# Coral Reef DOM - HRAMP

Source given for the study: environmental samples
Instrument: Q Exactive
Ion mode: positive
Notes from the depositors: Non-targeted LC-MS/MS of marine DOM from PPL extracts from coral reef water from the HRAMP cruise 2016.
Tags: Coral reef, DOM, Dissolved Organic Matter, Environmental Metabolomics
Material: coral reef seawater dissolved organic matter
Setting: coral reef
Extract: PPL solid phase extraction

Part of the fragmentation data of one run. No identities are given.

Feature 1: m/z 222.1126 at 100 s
91.0541/6
94.0708/1
107.0490/2
119.0493/25
135.0437/6
163.0391/14
163.0747/5
178.1228/28
190.0981/1
204.0650/1
204.1021/7
204.1382/6
222.1125/100

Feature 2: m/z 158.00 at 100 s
78.9973/13
97.0076/35
106.9920/58
125.0025/100

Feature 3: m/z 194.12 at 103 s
107.0493/3
135.0441/41
170.9727/2
176.1071/3
194.1175/100

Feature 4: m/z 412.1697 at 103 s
201.8919/3
223.0703/3
227.8907/3
230.8861/3
244.9966/3
285.2293/3
293.1094/15
379.3980/3
380.1426/37
412.1664/100

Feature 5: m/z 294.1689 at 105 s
86.9890/1
92.0314/1
97.9993/1
234.1480/1
248.1463/1
276.1239/2
276.1619/1
294.1699/100

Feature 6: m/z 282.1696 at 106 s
81.0698/1
121.8893/1
136.8713/1
178.1586/1
214.1067/1
220.1334/1
264.0864/1
264.1212/3
264.1625/1
267.9455/1
282.1700/100

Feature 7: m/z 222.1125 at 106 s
91.0542/7
118.0410/2
119.0492/23
135.0442/8
163.0390/17
163.0745/4
178.1230/22
200.0805/1
204.1020/7
204.1381/6
222.1127/100

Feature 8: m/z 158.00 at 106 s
78.9973/13
97.0076/35
106.9919/56
125.0025/100

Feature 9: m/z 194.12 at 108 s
107.0491/5
135.0440/44
170.9736/3
176.1069/3
194.1175/100

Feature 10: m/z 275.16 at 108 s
139.0866/100
154.0863/25
163.0867/30
181.0972/44
183.1133/7
201.1232/9
215.1400/12
233.1501/19

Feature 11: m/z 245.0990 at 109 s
81.0705/2
93.0696/2
111.0438/2
121.0649/2
143.0862/2
154.1555/2
245.0991/100

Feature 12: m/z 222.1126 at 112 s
91.0542/9
119.0492/21
130.0859/4
135.0437/6
158.0808/6
163.0389/19
163.0748/2
163.0865/2
176.1071/2
178.1228/20
186.0907/2
204.1022/8
204.1382/4
222.1126/100

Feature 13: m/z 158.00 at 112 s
78.9972/11
97.0077/34
106.9920/54
125.0026/100

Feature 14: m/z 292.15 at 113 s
107.0851/18
163.0992/17
170.1002/17
204.1032/19
230.1529/16
232.1331/35
233.1280/17
274.1441/100
275.1371/15

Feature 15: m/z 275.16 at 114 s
139.0866/100
140.0706/5
154.0864/24
163.0867/30
181.0972/47
183.1127/7
201.1236/7
215.1391/13
225.1239/4
233.1499/21
257.1500/6

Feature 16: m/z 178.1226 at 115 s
91.0543/11
119.0492/39
178.1227/100

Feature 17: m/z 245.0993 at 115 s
83.0493/2
87.0445/1
95.0491/2
111.0439/2
120.0807/1
121.0653/2
153.0911/2
155.0011/1
163.0747/2
174.1128/2
181.0488/2
194.0474/2
228.1381/2
245.0991/100

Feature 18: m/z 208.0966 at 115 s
84.9598/40
102.9703/6
125.9863/9
138.0659/4
143.9971/14
149.0598/15
162.0912/8
165.0773/3
174.9850/8
184.9693/39
190.0862/84
190.1226/4
193.0957/22
208.0968/100

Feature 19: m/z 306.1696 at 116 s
83.0498/1
96.0809/1
105.0695/1
133.1001/1
249.1457/1
253.0706/1
262.1454/1
274.1443/1
283.1417/1
288.1284/1
288.1598/3
289.1184/1
306.1699/100

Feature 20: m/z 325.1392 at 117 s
138.0556/4
140.0706/10
168.0656/8
237.0860/4
245.1278/4
261.1229/4
263.1405/4
279.1324/8
289.1173/18
290.1021/5
307.0924/7
307.1284/45
307.1645/6
325.1378/100

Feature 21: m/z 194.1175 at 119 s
107.0492/3
135.0441/46
147.1169/3
166.0862/2
176.1070/5
194.1176/100

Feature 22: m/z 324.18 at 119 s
107.0853/1
198.0583/1
252.1232/1
260.0908/1
260.7586/1
277.0926/1
279.1358/1
280.1918/3
289.1182/1
306.0980/2
306.1423/2
306.1714/3
307.1275/1
324.1803/100

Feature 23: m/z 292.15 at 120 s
84.1155/13
108.0806/18
110.0595/15
211.0617/16
230.1535/25
241.1246/17
246.1489/19
257.0658/24
274.1083/27
274.1445/100
275.1389/27

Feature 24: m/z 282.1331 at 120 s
126.0551/4
149.0961/9
151.0755/7
170.0815/6
178.0863/13
191.1072/4
194.1172/8
222.1488/4
224.0916/12
236.1281/30
264.0861/6
264.1212/11
264.1594/6
282.1334/100

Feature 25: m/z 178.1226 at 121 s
91.0543/13
119.0492/39
178.1227/100

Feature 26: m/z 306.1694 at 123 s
102.0550/1
123.0433/1
190.1216/1
226.8900/1
243.1332/1
247.0713/1
271.0810/1
288.0910/1
288.1255/2
288.1606/3
289.1169/1
306.1696/100

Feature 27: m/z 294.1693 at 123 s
206.1182/1
230.1169/1
234.1488/1
248.0927/1
276.1233/2
277.1175/1
277.2356/2
294.1697/100

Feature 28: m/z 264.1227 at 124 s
150.1274/1
160.1121/3
163.0989/1
200.1068/1
202.1219/1
218.1176/4
220.1327/1
222.1124/3
228.1014/1
246.1119/10
246.1508/2
264.1228/100

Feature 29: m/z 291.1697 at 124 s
255.1494/8
273.1259/5
273.1595/86
291.1710/100

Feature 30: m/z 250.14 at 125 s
176.1071/1
186.0909/1
186.1279/1
190.1226/2
203.9386/1
204.1023/2
204.1387/2
206.1178/1
208.9434/1
214.1223/1
226.9544/2
232.0964/4
232.1323/5
250.1438/100

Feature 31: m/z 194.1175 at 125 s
107.0492/3
135.0441/45
147.1169/5
166.0864/3
176.0708/2
176.1070/9
194.1176/100

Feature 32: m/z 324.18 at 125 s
194.1172/1
206.1166/1
260.0903/1
264.1600/1
278.1016/1
279.1329/1
306.0975/2
306.1389/1
306.1714/2
307.1289/2
324.1802/100

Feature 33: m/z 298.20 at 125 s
80.0497/3
88.0393/3
126.0551/14
137.0963/6
168.1019/16
186.1126/37
193.1591/3
238.1424/2
262.1074/3
280.0827/3
280.1199/7
280.1577/4
280.1904/31
298.2006/100

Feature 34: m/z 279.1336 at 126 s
95.0494/1
119.0856/1
123.0800/1
149.0237/5
162.0916/2
217.1335/1
220.0973/1
233.1289/4
235.1443/1
261.0922/1
261.1234/16
261.1605/3
262.1066/1
279.1344/100

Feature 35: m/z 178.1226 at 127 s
91.0543/11
119.0492/41
178.1226/100

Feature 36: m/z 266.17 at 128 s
174.0912/7
176.0704/5
188.0707/13
198.1125/13
202.0860/20
204.1019/15
220.0974/12
222.1120/6
230.0807/16
230.1172/6
248.0548/6
248.0913/100
248.1289/30
248.1651/12

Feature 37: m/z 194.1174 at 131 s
107.0490/3
135.0440/39
148.1121/3
176.1070/14
194.1175/100

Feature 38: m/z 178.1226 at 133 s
91.0543/12
119.0492/39
160.1123/2
178.1226/100

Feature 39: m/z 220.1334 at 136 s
148.0751/1
162.0912/1
173.0836/3
174.0912/1
188.1070/16
202.0862/2
202.1226/2
220.1333/100

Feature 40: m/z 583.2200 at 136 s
217.0686/8
393.1360/12
407.1527/45
583.2212/100

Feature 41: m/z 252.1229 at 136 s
104.1069/5
234.1125/100
252.1228/25

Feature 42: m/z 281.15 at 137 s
105.0698/1
190.0858/2
191.1186/1
192.1018/1
193.1335/3
207.1136/5
217.1334/3
219.1497/2
235.1069/3
235.1441/2
245.1284/7
263.1035/6
263.1390/24
281.1501/100

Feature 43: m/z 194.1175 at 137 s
107.0492/3
135.0441/35
148.1121/3
170.9730/2
176.1070/20
176.1423/2
194.1177/100

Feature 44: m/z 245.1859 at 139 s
96.0808/8
114.0914/84
115.0753/5
132.1019/26
227.1756/16
228.1595/81
245.1859/100

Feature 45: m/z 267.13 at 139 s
175.1231/3
189.1028/10
203.1180/7
221.1284/4
222.1125/2
231.1155/5
249.0892/2
249.1232/59
267.1338/100

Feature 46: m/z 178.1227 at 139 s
91.0543/12
119.0492/39
160.0763/2
160.1119/2
178.1227/100

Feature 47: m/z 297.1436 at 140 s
95.0490/5
124.0757/7
138.0552/6
151.0867/11
233.1306/11
235.1448/9
237.1232/6
251.1392/14
261.1236/26
262.1074/6
279.0979/9
279.1336/59
280.1192/10
297.1432/100

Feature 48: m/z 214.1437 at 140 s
88.0395/3
91.0543/2
93.0699/3
95.0853/2
105.0697/3
119.0856/16
133.1010/9
136.1121/27
142.0864/8
154.1227/14
178.1225/5
196.0604/2
196.1331/25
214.1437/100

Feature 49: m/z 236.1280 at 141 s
172.1119/10
174.1278/4
177.0545/8
190.0862/3
190.1230/5
200.1069/30
218.0818/4
218.1179/45
218.1514/7
236.1281/100

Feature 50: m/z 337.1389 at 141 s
182.0811/2
192.0654/2
228.0895/2
246.0999/4
247.1074/2
273.1231/3
275.1387/2
277.1165/2
283.1079/2
291.1323/3
301.1176/11
319.1284/30
319.1632/2
337.1387/100

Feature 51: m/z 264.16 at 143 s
172.0753/4
187.0990/4
218.1177/2
218.1541/1
220.1327/1
246.0769/2
246.1118/24
246.1510/4
264.1591/100

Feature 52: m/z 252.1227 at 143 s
104.1071/6
206.1172/5
216.1014/6
234.1125/100
234.1502/4
252.1231/42

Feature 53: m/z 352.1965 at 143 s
83.0494/10
85.0285/31
88.0758/8
97.0649/21
111.0438/7
112.0758/9
113.0709/5
125.0597/11
125.0708/6
143.0703/29
174.1125/100
192.1231/9
334.1355/7
334.1853/13

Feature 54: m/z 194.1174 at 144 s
107.0489/2
124.0506/1
135.0440/30
136.0756/2
137.0833/2
148.1120/4
176.1071/18
176.1431/5
194.1178/100

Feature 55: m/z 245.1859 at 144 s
96.0808/8
114.0914/86
115.0757/5
132.1020/28
227.1757/15
228.1595/82
245.1860/100

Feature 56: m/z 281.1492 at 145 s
105.0695/1
193.1336/4
207.1139/3
217.1333/2
219.1497/2
227.1181/3
235.1098/1
235.1437/2
237.1238/3
245.1289/14
263.1046/4
263.1387/26
281.1495/100

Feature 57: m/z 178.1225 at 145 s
91.0543/11
119.0492/40
160.0755/4
178.1226/100

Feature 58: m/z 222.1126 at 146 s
91.0543/9
119.0492/6
130.0860/2
135.0439/2
148.0744/1
162.0913/2
163.0389/7
163.0754/4
176.1064/6
178.1226/8
204.0659/1
204.1021/20
204.1374/4
222.1126/100

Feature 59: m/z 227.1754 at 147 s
79.0544/2
96.0808/20
113.1073/4
114.0914/14
115.0754/1
209.1649/24
227.1755/100

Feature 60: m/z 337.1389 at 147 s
228.0901/2
246.0983/4
247.1079/2
273.1206/3
275.1387/2
283.1069/2
291.1323/3
293.1483/1
301.1176/12
319.0909/3
319.1284/31
319.1648/2
320.1139/1
337.1389/100

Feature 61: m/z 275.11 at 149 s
121.0647/1
217.1051/7
230.1839/1
257.1273/1
275.1085/100

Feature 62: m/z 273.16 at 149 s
96.0807/4
210.1683/17
227.1756/20
228.1788/100
240.1253/5
255.1491/7
273.1601/8

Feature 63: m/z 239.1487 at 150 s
89.0598/100
133.0859/45
177.1123/5
239.1465/12

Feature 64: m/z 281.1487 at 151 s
124.0758/4
136.0617/2
140.0697/2
178.1098/2
195.1128/4
208.1331/2
217.1354/4
219.1491/3
227.1177/3
245.1290/15
263.1042/4
263.1389/24
264.1232/2
281.1495/100

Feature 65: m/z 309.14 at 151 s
187.0868/38
188.0704/10
223.1076/9
246.1125/4
247.1436/6
255.0766/23
258.0630/9
263.0998/4
273.0864/45
273.1211/9
291.0970/86
291.1332/37
292.1182/4
309.1442/100

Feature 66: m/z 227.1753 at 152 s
79.0544/2
96.0807/19
113.1073/4
114.0913/13
115.0753/1
209.1648/23
227.1755/100

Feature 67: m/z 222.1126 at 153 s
119.0492/3
147.0677/8
148.0756/3
161.0835/6
163.0390/4
176.1071/48
178.1226/5
204.1020/68
222.1127/100

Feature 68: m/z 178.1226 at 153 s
91.0542/11
119.0491/36
150.0913/1
160.1120/4
178.1226/100

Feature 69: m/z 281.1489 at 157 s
123.0790/3
147.0804/2
175.0749/2
193.0977/5
195.1128/3
201.1385/4
217.1349/3
219.1497/5
227.1191/3
235.1441/2
245.1287/21
263.1033/4
263.1389/29
281.1493/100

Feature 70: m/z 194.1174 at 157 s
107.0492/3
135.0440/40
176.0706/3
176.1070/7
194.1176/100

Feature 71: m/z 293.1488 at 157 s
122.0600/2
145.1015/1
150.0546/1
190.0860/1
201.0905/2
230.0826/1
230.1164/1
231.1494/2
247.1439/2
257.1310/3
275.1017/4
275.1386/15
276.1229/2
293.1498/100

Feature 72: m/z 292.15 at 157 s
155.0698/14
204.1025/24
227.1128/42
230.1537/12
232.1333/11
241.1286/37
246.1113/12
246.1494/39
256.1534/100
257.1010/10
274.1074/54
274.1401/28
274.1653/87
275.1399/34

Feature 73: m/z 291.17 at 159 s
226.1102/37
227.1194/6
240.1257/38
255.1491/85
273.1246/5
273.1594/100
291.1721/44

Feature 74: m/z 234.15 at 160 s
84.9597/1
94.0732/1
98.0681/1
146.0965/1
170.1171/1
188.1067/1
188.1433/1
216.0542/3
216.1011/2
216.1373/2
234.1485/100

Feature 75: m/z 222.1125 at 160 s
91.0542/2
119.0493/8
161.0836/2
163.0390/6
163.0752/5
176.1070/22
178.0861/5
178.1225/8
194.0806/2
204.1019/36
204.1381/6
222.1126/100

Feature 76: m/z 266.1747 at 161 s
136.0738/1
202.0861/1
220.0975/2
220.1334/4
230.0823/2
230.1176/1
248.0913/7
248.1279/30
248.1666/2
266.1748/100

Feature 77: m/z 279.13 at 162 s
147.0800/2
149.0238/4
163.0866/7
217.1348/4
219.1129/3
233.1309/6
234.1126/3
235.1434/2
243.1124/4
247.1080/3
261.1232/24
261.1594/7
262.1057/4
279.1342/100

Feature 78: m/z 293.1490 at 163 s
81.0700/2
122.0600/2
131.0854/1
151.0753/2
169.0860/2
181.0856/4
231.1491/2
233.1287/2
247.1071/1
247.1458/3
275.1029/3
275.1385/15
276.1235/1
293.1497/100

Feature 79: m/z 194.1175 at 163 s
107.0493/3
135.0441/30
136.0757/3
136.0869/1
176.0708/5
176.1071/5
194.1178/100

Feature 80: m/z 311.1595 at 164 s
124.0756/3
138.0550/7
156.0659/3
179.1180/54
180.1261/4
215.1182/6
231.1499/3
249.1597/37
275.1388/22
293.1133/9
293.1502/29
293.2181/3
294.0982/3
311.1605/100

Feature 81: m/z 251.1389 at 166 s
122.0600/7
138.0547/2
139.0861/2
140.0705/20
145.0647/2
176.1070/5
191.0691/2
205.1356/3
206.1173/2
215.1184/23
233.0913/6
233.1286/32
234.1122/6
251.1388/100

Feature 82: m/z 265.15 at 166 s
119.0855/6
173.0957/7
203.1180/11
206.1174/6
219.1165/13
220.0968/7
221.1278/23
229.0979/53
229.1330/12
247.0682/5
247.1078/100
247.1440/77
248.0901/10
248.1276/13

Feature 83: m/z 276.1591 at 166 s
85.0648/1
108.0806/2
113.0597/2
195.0657/1
216.1382/1
223.0597/1
230.1165/1
230.1544/1
231.1117/1
232.1328/1
241.1062/2
258.1117/1
258.1498/2
276.1591/100

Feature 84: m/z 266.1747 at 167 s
178.0860/2
180.1382/2
202.1226/3
220.0974/3
220.1345/2
230.0991/2
230.1186/1
248.0902/3
248.1284/30
249.1240/1
266.1748/100

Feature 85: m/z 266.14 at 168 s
178.0866/5
202.1223/11
220.0973/6
220.1336/6
230.0983/6
248.0919/7
248.1286/100
266.1379/91

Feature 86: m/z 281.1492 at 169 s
105.0699/2
109.0648/2
147.0915/17
165.1022/14
189.0912/2
218.1176/3
235.1079/3
235.1439/3
245.1295/8
246.1120/3
263.1045/7
263.1387/33
264.1229/5
281.1500/100

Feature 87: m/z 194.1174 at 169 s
107.0490/3
135.0441/33
148.1122/3
161.0837/6
176.0724/2
176.1070/39
194.1178/100

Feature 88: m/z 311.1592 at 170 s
179.1180/28
192.1018/5
247.0976/5
248.1279/8
249.1595/21
265.1155/5
265.1542/5
266.1390/5
275.1378/16
293.1117/16
293.1487/27
294.0961/7
294.1328/8
311.1589/100

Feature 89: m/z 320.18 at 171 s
202.1224/12
202.1586/5
230.1540/100
239.0911/5
240.1379/9
246.1487/30
256.1335/5
258.1484/38
267.0864/4
276.1587/17
285.1000/6
302.1122/9
302.1466/8
302.1754/7

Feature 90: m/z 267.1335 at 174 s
126.0550/2
147.0802/3
203.1195/6
204.1023/4
221.0809/3
221.1294/8
222.1125/3
231.1134/27
231.1479/3
232.0970/3
249.1239/60
249.1592/9
250.1069/5
267.1339/100

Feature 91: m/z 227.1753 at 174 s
83.0857/4
100.1120/100
209.1648/32
227.1755/46
